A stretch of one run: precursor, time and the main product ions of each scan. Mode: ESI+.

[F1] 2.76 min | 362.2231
ProductMz & Abund \\
89.0518 & 100 \\
133.0801 & 84 \\
177.1082 & 47 \\
354.2348 & 46 \\
155.0870 & 44 \\
243.0374 & 37 \\
102.0628 & 35 \\
146.0886 & 35 \\
147.0844 & 32 \\
320.9548 & 32 \\

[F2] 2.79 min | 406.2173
ProductMz & Abund \\
406.2158 & 100 \\
144.0746 & 12 \\
245.0689 & 6 \\
133.0821 & 6 \\
313.2033 & 6 \\
314.0800 & 5 \\
358.1618 & 5 \\
89.0511 & 5 \\
304.9758 & 5 \\
364.9489 & 5 \\

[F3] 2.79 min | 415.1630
ProductMz & Abund \\
415.1658 & 100 \\
263.0805 & 56 \\
245.0686 & 32 \\
227.0528 & 10 \\
80.0480 & 7 \\
312.1483 & 7 \\
166.1069 & 7 \\
413.1844 & 6 \\
264.0943 & 6 \\
179.0215 & 6 \\

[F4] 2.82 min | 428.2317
ProductMz & Abund \\
428.2307 & 100 \\
425.7189 & 9 \\
426.2307 & 6 \\
144.0791 & 5 \\
426.7207 & 4 \\
177.1124 & 4 \\
232.0697 & 3 \\
160.9885 & 3 \\
417.2399 & 2 \\
231.1535 & 2 \\

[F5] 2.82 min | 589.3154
ProductMz & Abund \\
589.3136 & 100 \\
177.1072 & 13 \\
586.3100 & 13 \\
337.1054 & 11 \\
393.2151 & 9 \\
449.2237 & 8 \\
578.3156 & 8 \\
578.8422 & 8 \\
371.2295 & 7 \\
385.2294 & 7 \\

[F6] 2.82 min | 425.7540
ProductMz & Abund \\
133.0836 & 100 \\
292.0523 & 60 \\
274.1344 & 58 \\
102.0576 & 54 \\
89.0524 & 52 \\
322.1926 & 46 \\
90.0605 & 43 \\
188.0997 & 43 \\
289.9960 & 42 \\
381.1469 & 42 \\

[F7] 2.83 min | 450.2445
ProductMz & Abund \\
450.2447 & 100 \\
447.7374 & 8 \\
439.2547 & 7 \\
166.0879 & 5 \\
448.2341 & 5 \\
447.2390 & 4 \\
89.0535 & 3 \\
133.0820 & 3 \\
188.1014 & 2 \\
347.0015 & 2 \\

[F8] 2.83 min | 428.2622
ProductMz & Abund \\
133.0821 & 100 \\
89.0534 & 62 \\
177.1105 & 50 \\
199.1224 & 35 \\
180.0977 & 21 \\
124.0717 & 20 \\
213.0070 & 15 \\
102.0630 & 15 \\
426.1955 & 15 \\
220.0586 & 13 \\

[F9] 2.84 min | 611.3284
ProductMz & Abund \\
611.3267 & 100 \\
608.8179 & 10 \\
608.3219 & 7 \\
337.1048 & 5 \\
600.3356 & 4 \\
486.2584 & 4 \\
601.3638 & 4 \\
89.0539 & 4 \\
321.1335 & 3 \\
349.1494 & 3 \\

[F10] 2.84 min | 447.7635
ProductMz & Abund \\
188.1008 & 100 \\
144.0733 & 80 \\
89.0526 & 68 \\
233.0756 & 61 \\
439.7487 & 55 \\
177.1201 & 53 \\
445.2253 & 53 \\
166.0768 & 50 \\
387.1089 & 50 \\
385.1009 & 49 \\

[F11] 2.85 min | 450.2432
ProductMz & Abund \\
450.2454 & 100 \\
447.7406 & 8 \\
144.0763 & 6 \\
89.0531 & 6 \\
447.2329 & 4 \\
288.3347 & 4 \\
439.7646 & 4 \\
435.2163 & 4 \\
422.6686 & 3 \\
448.2226 & 3 \\

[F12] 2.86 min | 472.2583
ProductMz & Abund \\
472.2571 & 100 \\
469.2477 & 6 \\
133.0815 & 5 \\
461.2591 & 5 \\
188.0993 & 5 \\
254.1406 & 4 \\
177.1114 & 4 \\
232.1312 & 3 \\
89.0535 & 3 \\
466.1497 & 3 \\

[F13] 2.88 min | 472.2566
ProductMz & Abund \\
472.2539 & 100 \\
133.0818 & 35 \\
177.1110 & 24 \\
89.0532 & 22 \\
221.1400 & 16 \\
188.0990 & 13 \\
210.1154 & 12 \\
265.1664 & 10 \\
232.1350 & 9 \\
469.7489 & 9 \\

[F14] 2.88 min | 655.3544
ProductMz & Abund \\
655.3487 & 100 \\
338.1076 & 60 \\
337.1035 & 57 \\
652.3419 & 28 \\
652.8455 & 23 \\
644.3516 & 15 \\
133.0803 & 9 \\
645.3804 & 8 \\
536.4511 & 7 \\
602.0997 & 7 \\

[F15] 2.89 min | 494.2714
ProductMz & Abund \\
494.2698 & 100 \\
491.2638 & 13 \\
188.1060 & 7 \\
483.7883 & 5 \\
491.7610 & 5 \\
210.1115 & 5 \\
151.0377 & 4 \\
337.1107 & 3 \\
483.2727 & 3 \\
177.1134 & 3 \\

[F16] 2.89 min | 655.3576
ProductMz & Abund \\
655.3500 & 100 \\
337.1045 & 52 \\
338.1104 & 51 \\
339.1107 & 33 \\
89.0495 & 24 \\
133.0809 & 22 \\
653.3870 & 20 \\
652.8494 & 18 \\
369.2150 & 14 \\
652.3444 & 13 \\

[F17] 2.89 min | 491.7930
ProductMz & Abund \\
488.9226 & 100 \\
89.0528 & 74 \\
210.1161 & 71 \\
177.1102 & 52 \\
221.1391 & 50 \\
188.0993 & 40 \\
483.2811 & 39 \\
477.2438 & 38 \\
102.0612 & 37 \\
133.0836 & 35 \\

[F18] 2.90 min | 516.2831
ProductMz & Abund \\
516.2839 & 100 \\
513.2787 & 9 \\
89.0524 & 5 \\
513.7703 & 4 \\
505.7878 & 3 \\
144.0722 & 3 \\
512.2083 & 3 \\
514.2902 & 3 \\
234.1156 & 2 \\
505.2876 & 2 \\

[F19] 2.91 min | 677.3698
ProductMz & Abund \\
677.3663 & 100 \\
365.1329 & 74 \\
337.1043 & 41 \\
133.0792 & 22 \\
366.1371 & 19 \\
674.8652 & 18 \\
337.6997 & 14 \\
177.1106 & 13 \\
498.0934 & 13 \\
221.1391 & 12 \\

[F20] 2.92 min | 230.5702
ProductMz & Abund \\
105.0278 & 100 \\
215.0215 & 54 \\
197.0104 & 35 \\
149.0556 & 31 \\
178.9985 & 28 \\
225.0619 & 21 \\
163.0248 & 20 \\
207.0549 & 18 \\
150.0587 & 14 \\
181.0338 & 12 \\

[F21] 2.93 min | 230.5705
ProductMz & Abund \\
105.0281 & 100 \\
149.0551 & 44 \\
215.0219 & 43 \\
197.0101 & 31 \\
178.9982 & 29 \\
163.0222 & 22 \\
225.0624 & 18 \\
207.0538 & 16 \\
150.0582 & 13 \\
181.0343 & 12 \\

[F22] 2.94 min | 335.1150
ProductMz & Abund \\
230.0687 & 100 \\
231.0721 & 4 \\
285.0643 & 4 \\
105.0287 & 3 \\
267.0489 & 3 \\
207.0548 & 2 \\
145.0127 & 2 \\
215.0225 & 1 \\
249.0476 & 1 \\
197.0066 & 1 \\

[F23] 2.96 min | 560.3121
ProductMz & Abund \\
560.3109 & 100 \\
177.1112 & 19 \\
133.0817 & 18 \\
89.0535 & 17 \\
557.2957 & 10 \\
557.8212 & 8 \\
265.1614 & 7 \\
221.1372 & 7 \\
144.0718 & 6 \\
124.0757 & 6 \\

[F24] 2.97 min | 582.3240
ProductMz & Abund \\
582.3239 & 100 \\
133.0820 & 12 \\
579.8495 & 9 \\
188.0988 & 8 \\
580.3424 & 6 \\
337.1069 & 5 \\
571.8370 & 5 \\
89.0522 & 4 \\
265.1422 & 4 \\
283.1689 & 4 \\

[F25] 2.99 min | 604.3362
ProductMz & Abund \\
604.3352 & 100 \\
144.0744 & 8 \\
232.1340 & 7 \\
601.7982 & 7 \\
582.1657 & 6 \\
188.0982 & 5 \\
303.1362 & 5 \\
361.0253 & 5 \\
298.1562 & 5 \\
108.0803 & 5 \\

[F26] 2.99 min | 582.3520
ProductMz & Abund \\
155.0950 & 100 \\
199.1201 & 90 \\
133.0805 & 82 \\
243.1535 & 43 \\
337.1119 & 37 \\
221.1342 & 31 \\
267.1532 & 29 \\
377.1671 & 26 \\
304.0134 & 25 \\
477.7010 & 25 \\

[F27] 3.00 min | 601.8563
ProductMz & Abund \\
133.0807 & 100 \\
177.1086 & 53 \\
166.0842 & 38 \\
188.1035 & 37 \\
601.8541 & 37 \\
121.0934 & 32 \\
337.1042 & 32 \\
380.8341 & 25 \\
312.0766 & 25 \\
586.5932 & 24 \\

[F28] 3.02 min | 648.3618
ProductMz & Abund \\
648.3634 & 100 \\
337.1044 & 92 \\
338.1071 & 9 \\
133.0800 & 8 \\
166.0859 & 7 \\
645.8781 & 7 \\
637.3693 & 6 \\
646.3961 & 6 \\
645.3486 & 5 \\
309.1533 & 5 \\

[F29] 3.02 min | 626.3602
ProductMz & Abund \\
623.0315 & 100 \\
624.0319 & 45 \\
133.0820 & 15 \\
541.0084 & 13 \\
177.1109 & 9 \\
89.0534 & 7 \\
243.1492 & 7 \\
622.0257 & 6 \\
559.0220 & 4 \\
199.1220 & 4 \\

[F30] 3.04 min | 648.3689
ProductMz & Abund \\
337.1053 & 100 \\
648.3660 & 26 \\
338.1089 & 18 \\
177.1129 & 11 \\
221.1372 & 9 \\
89.0540 & 9 \\
155.0922 & 7 \\
645.0190 & 6 \\
646.3932 & 5 \\
188.1016 & 5 \\

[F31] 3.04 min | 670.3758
ProductMz & Abund \\
670.3717 & 100 \\
667.3660 & 21 \\
668.3962 & 11 \\
308.2073 & 9 \\
667.8905 & 9 \\
407.6508 & 8 \\
628.0988 & 7 \\
397.0309 & 7 \\
608.5760 & 7 \\
463.2709 & 7 \\

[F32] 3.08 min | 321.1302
ProductMz & Abund \\
321.1301 & 100 \\
319.1187 & 23 \\
294.9948 & 8 \\
297.1439 & 8 \\
166.9738 & 7 \\
218.9688 & 7 \\
197.0224 & 6 \\
198.9588 & 6 \\
177.0890 & 5 \\
221.1335 & 5 \\

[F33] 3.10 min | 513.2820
ProductMz & Abund \\
513.2837 & 100 \\
511.2732 & 35 \\
133.0835 & 27 \\
511.6087 & 26 \\
89.0537 & 25 \\
144.0742 & 18 \\
188.0989 & 16 \\
166.0850 & 16 \\
210.1133 & 12 \\
235.7924 & 10 \\

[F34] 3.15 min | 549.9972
ProductMz & Abund \\
337.1036 & 100 \\
233.0757 & 14 \\
338.1109 & 11 \\
133.0799 & 11 \\
155.0953 & 7 \\
177.1054 & 7 \\
234.0640 & 4 \\
364.0295 & 4 \\
548.2746 & 4 \\
168.1056 & 4 \\

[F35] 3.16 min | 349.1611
ProductMz & Abund \\
349.1625 & 100 \\
193.1398 & 7 \\
329.1688 & 6 \\
136.0555 & 5 \\
307.1578 & 5 \\
168.1130 & 5 \\
215.0239 & 5 \\
302.0428 & 5 \\
147.1105 & 4 \\
289.1020 & 4 \\

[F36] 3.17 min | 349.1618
ProductMz & Abund \\
349.1609 & 100 \\
347.1792 & 10 \\
188.2400 & 8 \\
317.1056 & 8 \\
296.0410 & 7 \\
302.8968 & 7 \\
197.0797 & 7 \\
278.9510 & 7 \\
242.1148 & 7 \\
139.1078 & 6 \\

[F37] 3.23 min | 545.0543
ProductMz & Abund \\
337.1048 & 100 \\
233.0765 & 12 \\
144.0696 & 11 \\
133.0814 & 9 \\
338.1043 & 7 \\
543.5413 & 6 \\
80.0488 & 5 \\
291.9699 & 5 \\
223.1212 & 4 \\
265.1545 & 4 \\

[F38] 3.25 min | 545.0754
ProductMz & Abund \\
337.1045 & 100 \\
89.0526 & 14 \\
133.0830 & 12 \\
233.0764 & 10 \\
80.0479 & 7 \\
146.0884 & 6 \\
177.1057 & 6 \\
338.1209 & 5 \\
207.1067 & 4 \\
177.1308 & 4 \\

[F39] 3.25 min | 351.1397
ProductMz & Abund \\
349.1984 & 100 \\
349.1714 & 95 \\
328.6518 & 62 \\
123.1148 & 55 \\
264.9740 & 53 \\
215.0231 & 49 \\
346.9519 & 49 \\
168.0989 & 45 \\
219.2152 & 42 \\
149.0579 & 40 \\

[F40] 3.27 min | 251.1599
ProductMz & Abund \\
251.1585 & 100 \\
201.0719 & 9 \\
223.0601 & 9 \\
117.0849 & 8 \\
206.9253 & 8 \\
204.1317 & 8 \\
160.9911 & 7 \\
177.0169 & 7 \\
228.9722 & 7 \\
163.1062 & 7 \\

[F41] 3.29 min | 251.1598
ProductMz & Abund \\
251.1605 & 100 \\
149.0534 & 11 \\
234.1582 & 8 \\
115.0655 & 7 \\
218.0038 & 7 \\
233.1536 & 7 \\
179.0028 & 6 \\

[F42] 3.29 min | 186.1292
ProductMz & Abund \\
163.1104 & 100 \\
145.1026 & 21 \\
127.0880 & 20 \\
181.1231 & 13 \\
95.0431 & 8 \\
153.0473 & 8 \\
181.0514 & 7 \\
162.0025 & 7 \\
85.0951 & 6 \\
121.0599 & 6 \\

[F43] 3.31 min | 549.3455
ProductMz & Abund \\
337.1037 & 100 \\
549.3452 & 52 \\
300.1876 & 24 \\
338.1106 & 16 \\
508.9672 & 10 \\
299.1718 & 9 \\
426.2713 & 8 \\
233.0744 & 7 \\
425.2524 & 7 \\
284.1617 & 7 \\

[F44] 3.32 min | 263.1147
ProductMz & Abund \\
261.1103 & 100 \\
263.1165 & 30 \\
243.0874 & 5 \\
146.0238 & 5 \\
98.0595 & 5 \\
149.0427 & 5 \\
200.1118 & 4 \\
154.9743 & 3 \\
241.0847 & 3 \\
217.1159 & 3 \\

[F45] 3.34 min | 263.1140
ProductMz & Abund \\
261.1097 & 100 \\
263.1144 & 40 \\
177.0591 & 16 \\
148.9262 & 12 \\
215.9706 & 12 \\
172.9912 & 11 \\
201.0792 & 11 \\
99.0785 & 10 \\
244.9211 & 10 \\
241.0858 & 10 \\

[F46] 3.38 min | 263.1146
ProductMz & Abund \\
261.1088 & 100 \\
263.1151 & 29 \\
249.0740 & 2 \\
149.0936 & 1 \\
149.0536 & 1 \\
215.2161 & 1 \\
205.0838 & 1 \\

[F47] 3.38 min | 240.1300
ProductMz & Abund \\
163.0724 & 100 \\
105.0281 & 18 \\
164.0761 & 11 \\
106.0317 & 2 \\

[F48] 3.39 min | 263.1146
ProductMz & Abund \\
261.1102 & 100 \\
263.1130 & 26 \\
145.0314 & 3 \\
248.9280 & 2 \\
253.0133 & 2 \\
214.2119 & 2 \\
83.0781 & 2 \\
240.0157 & 2 \\
202.9737 & 1 \\
81.0236 & 1 \\

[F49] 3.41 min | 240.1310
ProductMz & Abund \\
163.0725 & 100 \\
105.0286 & 25 \\
117.0855 & 15 \\
164.0764 & 11 \\
123.0389 & 4 \\
106.0324 & 2 \\
99.0748 & 1 \\

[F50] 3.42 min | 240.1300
ProductMz & Abund \\
163.0722 & 100 \\
105.0282 & 20 \\
117.0862 & 13 \\
164.0753 & 10 \\
106.0341 & 2 \\
118.0904 & 1 \\
123.0389 & 1 \\

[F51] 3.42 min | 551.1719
ProductMz & Abund \\
331.0633 & 100 \\
515.1952 & 50 \\
333.0588 & 32 \\
313.0970 & 24 \\
551.1703 & 22 \\
295.0817 & 21 \\
332.0618 & 20 \\
516.1923 & 13 \\
197.0155 & 11 \\
160.9898 & 11 \\

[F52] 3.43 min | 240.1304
ProductMz & Abund \\
163.0722 & 100 \\
105.0285 & 22 \\
164.0762 & 11 \\
117.0871 & 10 \\
123.0391 & 3 \\
106.0306 & 2 \\

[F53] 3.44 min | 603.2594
ProductMz & Abund \\
365.1358 & 100 \\
261.1087 & 21 \\
366.1387 & 21 \\
367.1327 & 6 \\
183.0981 & 4 \\
365.1917 & 4 \\
601.3052 & 3 \\
110.0669 & 3 \\
262.1088 & 3 \\
533.5691 & 3 \\

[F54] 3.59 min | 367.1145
ProductMz & Abund \\
365.1347 & 100 \\
367.1143 & 77 \\
312.0522 & 5 \\
235.0525 & 4 \\
106.0659 & 3 \\
273.1019 & 3 \\
308.0047 & 3 \\
256.9637 & 3 \\
315.0402 & 3 \\
323.0406 & 3 \\

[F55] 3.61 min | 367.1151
ProductMz & Abund \\
365.1360 & 100 \\
367.1130 & 33 \\
180.9861 & 10 \\
365.2296 & 10 \\
181.9917 & 7 \\
349.2006 & 7 \\
151.1206 & 6 \\
307.9596 & 6 \\
221.0567 & 5 \\
257.1362 & 5 \\

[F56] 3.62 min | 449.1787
ProductMz & Abund \\
449.1794 & 100 \\
333.0969 & 5 \\
229.0608 & 3 \\
327.1299 & 3 \\
325.1499 & 3 \\
351.2122 & 2 \\
275.1057 & 2 \\
310.8909 & 2 \\
397.0242 & 2 \\
387.0414 & 2 \\

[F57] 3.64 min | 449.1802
ProductMz & Abund \\
449.1790 & 100 \\
149.0565 & 54 \\
149.0199 & 25 \\
105.0300 & 9 \\
447.2304 & 6 \\
193.1073 & 6 \\
89.0544 & 6 \\
253.1402 & 5 \\
193.0826 & 5 \\
333.0898 & 5 \\

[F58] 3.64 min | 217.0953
ProductMz & Abund \\
165.0034 & 100 \\
149.0134 & 96 \\
207.0178 & 76 \\
215.0190 & 72 \\
158.1431 & 64 \\

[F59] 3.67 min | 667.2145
ProductMz & Abund \\
353.1005 & 100 \\
337.1034 & 54 \\
354.1035 & 20 \\
338.1026 & 12 \\
355.1102 & 6 \\
665.4326 & 3 \\
225.1665 & 2 \\
649.0270 & 2 \\
542.9770 & 2 \\
337.1620 & 2 \\

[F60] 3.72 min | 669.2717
ProductMz & Abund \\
337.1037 & 100 \\
353.0972 & 89 \\
669.2712 & 83 \\
354.1024 & 21 \\
338.1084 & 19 \\
609.2288 & 9 \\
549.2368 & 9 \\
339.1154 & 6 \\
610.3075 & 6 \\
287.1994 & 5 \\

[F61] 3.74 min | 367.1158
ProductMz & Abund \\
365.1367 & 100 \\
367.1146 & 66 \\
365.1985 & 14 \\
163.1122 & 5 \\
359.8667 & 4 \\
173.1278 & 4 \\
261.1081 & 4 \\
280.1075 & 3 \\
233.0717 & 3 \\
273.1812 & 3 \\

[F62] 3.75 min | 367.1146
ProductMz & Abund \\
365.1385 & 100 \\
367.1184 & 52 \\
312.0913 & 7 \\
159.0284 & 5 \\
123.0414 & 5 \\
307.2300 & 5 \\
213.1641 & 5 \\
236.1073 & 5 \\
117.9943 & 4 \\
235.1360 & 4 \\

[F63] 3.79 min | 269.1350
ProductMz & Abund \\
269.1328 & 100 \\
267.1641 & 16 \\
145.0892 & 9 \\
250.1516 & 8 \\
210.9634 & 7 \\
189.1291 & 7 \\
198.0084 & 7 \\
267.1205 & 7 \\
149.0527 & 7 \\
251.0148 & 7 \\

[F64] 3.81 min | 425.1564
ProductMz & Abund \\
425.1551 & 100 \\
365.1340 & 14 \\
136.1038 & 12 \\
162.9181 & 10 \\
245.1320 & 10 \\
273.1050 & 10 \\
339.2274 & 10 \\
320.0550 & 9 \\
296.0412 & 8 \\
377.0917 & 8 \\

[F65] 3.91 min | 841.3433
ProductMz & Abund \\
841.3454 & 100 \\
781.3295 & 19 \\
782.3250 & 11 \\
226.1502 & 10 \\
410.0605 & 9 \\
279.1898 & 8 \\
638.8114 & 7 \\
313.1013 & 7 \\
666.1761 & 7 \\
667.1854 & 7 \\

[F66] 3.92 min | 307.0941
ProductMz & Abund \\
307.0944 & 100 \\
264.0795 & 12 \\
180.1159 & 9 \\
143.1004 & 9 \\
246.0672 & 8 \\
236.9080 & 7 \\
247.0474 & 7 \\
254.8764 & 7 \\
305.1599 & 7 \\
228.0623 & 7 \\

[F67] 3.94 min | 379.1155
ProductMz & Abund \\
379.1172 & 100 \\
339.6505 & 13 \\
320.1915 & 13 \\
330.2191 & 12 \\
211.0855 & 11 \\
236.1252 & 9 \\
337.1758 & 9 \\
304.1281 & 8 \\
363.3154 & 8 \\
376.8222 & 8 \\

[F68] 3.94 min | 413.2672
ProductMz & Abund \\
413.2695 & 100 \\
411.1913 & 16 \\
369.9970 & 13 \\
393.9458 & 11 \\
265.0379 & 11 \\
317.9991 & 10 \\
361.6861 & 10 \\
143.0140 & 10 \\
370.6978 & 10 \\
333.2092 & 10 \\

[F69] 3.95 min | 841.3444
ProductMz & Abund \\
841.3516 & 100 \\
782.3181 & 19 \\
770.1729 & 15 \\
233.0757 & 13 \\
228.1108 & 10 \\
171.1190 & 10 \\
777.3516 & 10 \\
393.7267 & 9 \\
715.7502 & 8 \\
669.4043 & 8 \\

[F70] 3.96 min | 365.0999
ProductMz & Abund \\
365.1013 & 100 \\
363.1837 & 6 \\
105.0255 & 5 \\
300.0484 & 4 \\
342.0449 & 4 \\
363.2467 & 4 \\
311.0448 & 3 \\
320.0200 & 3 \\
287.1970 & 3 \\
184.0128 & 3 \\

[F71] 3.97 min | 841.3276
ProductMz & Abund \\
782.3448 & 100 \\
485.8003 & 87 \\
737.6187 & 83 \\
654.2365 & 72 \\
508.0718 & 70 \\
782.2964 & 70 \\
171.0772 & 68 \\
291.2243 & 68 \\
311.0413 & 68 \\
163.0288 & 66 \\

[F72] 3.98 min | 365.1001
ProductMz & Abund \\
365.1002 & 100 \\
180.9861 & 5 \\
241.1375 & 3 \\
243.0944 & 3 \\
363.2183 & 3 \\
105.0349 & 2 \\
281.2029 & 2 \\
198.9916 & 2 \\
109.0630 & 2 \\
339.0300 & 2 \\

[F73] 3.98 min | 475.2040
ProductMz & Abund \\
475.2087 & 100 \\
163.0697 & 88 \\
361.1158 & 24 \\
193.0859 & 22 \\
183.1166 & 17 \\
233.1445 & 17 \\
334.7499 & 16 \\
265.1767 & 15 \\
149.0580 & 15 \\
413.2188 & 15 \\

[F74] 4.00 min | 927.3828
ProductMz & Abund \\
927.3840 & 100 \\
867.3527 & 11 \\
598.0964 & 9 \\
808.3430 & 8 \\
868.3709 & 8 \\
811.0372 & 7 \\
807.3481 & 7 \\
898.0051 & 6 \\
509.2310 & 6 \\
625.0847 & 6 \\

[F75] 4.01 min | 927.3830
ProductMz & Abund \\
927.3864 & 100 \\
867.3641 & 11 \\
807.3485 & 9 \\
612.6074 & 6 \\
496.3976 & 4 \\
404.1881 & 4 \\
868.3575 & 4 \\
563.0667 & 4 \\
143.0663 & 4 \\
900.0596 & 4 \\

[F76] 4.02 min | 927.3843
ProductMz & Abund \\
927.3882 & 100 \\
867.3641 & 36 \\
868.3528 & 24 \\
807.3250 & 11 \\
402.4852 & 10 \\
483.0159 & 10 \\
546.2834 & 10 \\
573.0536 & 9 \\
896.9988 & 8 \\
632.5793 & 8 \\

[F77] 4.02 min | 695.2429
ProductMz & Abund \\
381.1328 & 100 \\
337.1035 & 28 \\
382.1322 & 27 \\
211.1517 & 7 \\
338.1082 & 7 \\
693.3923 & 6 \\
539.4548 & 6 \\
317.0399 & 6 \\
651.0744 & 5 \\
693.4553 & 5 \\

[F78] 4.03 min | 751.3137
ProductMz & Abund \\
437.1923 & 100 \\
438.1962 & 24 \\
135.0745 & 12 \\
439.1991 & 9 \\
128.9622 & 8 \\
747.3561 & 8 \\
427.2086 & 8 \\
505.2967 & 8 \\
326.1534 & 8 \\
327.1943 & 8 \\

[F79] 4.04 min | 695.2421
ProductMz & Abund \\
381.1303 & 100 \\
337.1004 & 33 \\
382.1324 & 32 \\
338.1178 & 10 \\
460.0593 & 8 \\
278.9684 & 7 \\
538.2618 & 7 \\
693.4193 & 7 \\
95.0429 & 7 \\
196.0350 & 7 \\

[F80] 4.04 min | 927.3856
ProductMz & Abund \\
927.3918 & 100 \\
867.3763 & 17 \\
371.7219 & 11 \\
727.9117 & 10 \\
584.8772 & 10 \\
840.4805 & 10 \\
703.2788 & 9 \\
807.3299 & 9 \\
447.2635 & 9 \\
824.1741 & 8 \\

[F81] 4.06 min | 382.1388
ProductMz & Abund \\
382.1404 & 100 \\
213.0377 & 35 \\
203.1461 & 14 \\
268.9868 & 10 \\
99.9797 & 9 \\
344.2273 & 9 \\
177.0220 & 9 \\
255.0507 & 9 \\
340.2167 & 9 \\
251.0831 & 8 \\

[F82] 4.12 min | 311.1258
ProductMz & Abund \\
311.1273 & 100 \\
142.9347 & 31 \\
295.2228 & 10 \\
277.2101 & 9 \\
296.1413 & 8 \\
259.8837 & 8 \\
249.1810 & 8 \\
309.1208 & 8 \\
129.0875 & 7 \\
163.1727 & 6 \\

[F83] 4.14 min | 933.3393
ProductMz & Abund \\
619.2252 & 100 \\
620.2278 & 33 \\
621.2281 & 12 \\
637.2379 & 8 \\
469.0469 & 7 \\
933.3366 & 3 \\
638.2397 & 3 \\
451.0391 & 2 \\
622.2253 & 2 \\
623.2202 & 2 \\

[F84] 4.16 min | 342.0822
ProductMz & Abund \\
105.0282 & 100 \\
283.0257 & 98 \\
149.0559 & 94 \\
265.0153 & 21 \\
342.0831 & 17 \\
238.9984 & 17 \\
340.1127 & 15 \\
284.0274 & 13 \\
285.0267 & 12 \\
106.0323 & 9 \\

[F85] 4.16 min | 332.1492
ProductMz & Abund \\
149.0563 & 100 \\
150.0609 & 12 \\
105.0288 & 9 \\
215.0232 & 2 \\
285.0639 & 2 \\
267.0521 & 1 \\
197.0111 & 1 \\
273.0788 & 1 \\

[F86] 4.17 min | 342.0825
ProductMz & Abund \\
149.0556 & 100 \\
105.0284 & 86 \\
283.0257 & 76 \\
342.0818 & 18 \\
284.0258 & 17 \\
265.0135 & 17 \\
238.9964 & 16 \\
163.0737 & 12 \\
340.1137 & 7 \\
106.0321 & 7 \\

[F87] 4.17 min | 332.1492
ProductMz & Abund \\
149.0562 & 100 \\
150.0599 & 9 \\
105.0282 & 7 \\
215.0217 & 3 \\
197.0094 & 2 \\
285.0652 & 2 \\
151.0630 & 1 \\
178.9991 & 1 \\
273.0789 & 1 \\

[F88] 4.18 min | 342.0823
ProductMz & Abund \\
149.0550 & 100 \\
283.0266 & 100 \\
105.0286 & 90 \\
163.0748 & 22 \\
284.0299 & 19 \\
342.0868 & 18 \\
150.0610 & 18 \\
340.1147 & 17 \\
239.0003 & 14 \\
265.0160 & 10 \\

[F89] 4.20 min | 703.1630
ProductMz & Abund \\
407.0573 & 100 \\
409.0517 & 31 \\
408.0586 & 28 \\
389.0403 & 19 \\
410.0644 & 11 \\
337.1172 & 9 \\
701.3741 & 9 \\
703.1624 & 8 \\
199.1189 & 8 \\
164.0738 & 7 \\

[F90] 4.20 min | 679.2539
ProductMz & Abund \\
365.1363 & 100 \\
337.1061 & 37 \\
366.1379 & 22 \\
677.4423 & 10 \\
338.1085 & 9 \\
365.2271 & 6 \\
363.1164 & 4 \\
266.9007 & 3 \\
271.0902 & 3 \\
389.0813 & 3 \\

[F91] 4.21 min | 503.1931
ProductMz & Abund \\
149.0566 & 100 \\
193.0855 & 20 \\
150.0609 & 13 \\
337.1249 & 11 \\
194.0873 & 8 \\
500.2888 & 6 \\
155.1113 & 6 \\
293.0970 & 6 \\
210.1219 & 5 \\
334.0742 & 5 \\

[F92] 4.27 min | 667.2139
ProductMz & Abund \\
337.1063 & 100 \\
338.1039 & 23 \\
177.1136 & 11 \\
353.2355 & 11 \\
651.8760 & 11 \\
353.1111 & 9 \\
353.1869 & 8 \\
561.2999 & 8 \\
221.1372 & 7 \\
267.0035 & 7 \\

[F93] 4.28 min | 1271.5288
ProductMz & Abund \\
1271.5320 & 100 \\
1224.6219 & 21 \\
1212.5085 & 17 \\
1211.5127 & 13 \\
1114.2943 & 12 \\
852.4338 & 12 \\
1162.2933 & 11 \\
1260.8823 & 11 \\
1110.7441 & 10 \\
1212.3582 & 10 \\

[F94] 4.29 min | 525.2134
ProductMz & Abund \\
525.2076 & 100 \\
262.9946 & 16 \\
306.1034 & 13 \\
403.1718 & 13 \\
166.0913 & 11 \\
399.0277 & 11 \\
167.1089 & 11 \\
409.1182 & 11 \\
436.5220 & 9 \\
123.0333 & 9 \\

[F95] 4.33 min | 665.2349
ProductMz & Abund \\
351.1207 & 100 \\
337.1053 & 73 \\
338.1083 & 21 \\
352.1223 & 19 \\
663.4012 & 7 \\
455.1894 & 6 \\
353.1255 & 6 \\
428.7075 & 5 \\
623.2056 & 5 \\
271.8107 & 4 \\

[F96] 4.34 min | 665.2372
ProductMz & Abund \\
337.1050 & 100 \\
351.1196 & 93 \\
338.1049 & 24 \\
352.1252 & 21 \\
663.4279 & 15 \\
663.2802 & 3 \\
648.1714 & 3 \\
271.1446 & 3 \\
351.0714 & 3 \\
417.8532 & 3 \\

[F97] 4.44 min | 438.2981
ProductMz & Abund \\
438.3019 & 100 \\
266.2829 & 54 \\
284.2973 & 20 \\
267.2865 & 16 \\
420.2865 & 12 \\
364.2635 & 8 \\
142.0210 & 4 \\
155.0063 & 4 \\
161.0429 & 3 \\
234.9380 & 3 \\

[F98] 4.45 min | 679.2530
ProductMz & Abund \\
337.1039 & 100 \\
365.1364 & 56 \\
338.1073 & 17 \\
366.1385 & 11 \\
676.9095 & 4 \\
367.1414 & 3 \\
339.1186 & 3 \\
676.3934 & 2 \\
677.4040 & 2 \\

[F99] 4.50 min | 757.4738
ProductMz & Abund \\
757.4675 & 100 \\
441.1240 & 5 \\
155.0973 & 5 \\
522.3142 & 4 \\
678.3155 & 4 \\
753.5322 & 4 \\
726.4362 & 4 \\
598.6815 & 4 \\
166.0814 & 4 \\
243.0548 & 4 \\

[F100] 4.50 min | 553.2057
ProductMz & Abund \\
553.2034 & 100 \\
551.3204 & 14 \\
149.0584 & 11 \\
177.1086 & 6 \\
551.6218 & 3 \\
550.3041 & 3 \\
92.0537 & 3 \\
333.0994 & 3 \\
441.2717 & 3 \\
237.0744 & 2 \\

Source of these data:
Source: Homo sapiens
Mass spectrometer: maXis
Study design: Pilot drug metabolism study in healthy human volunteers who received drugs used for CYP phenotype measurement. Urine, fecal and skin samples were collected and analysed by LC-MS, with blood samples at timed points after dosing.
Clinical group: healthy
Material: feces
Dataset: DrugMetabolism
Repository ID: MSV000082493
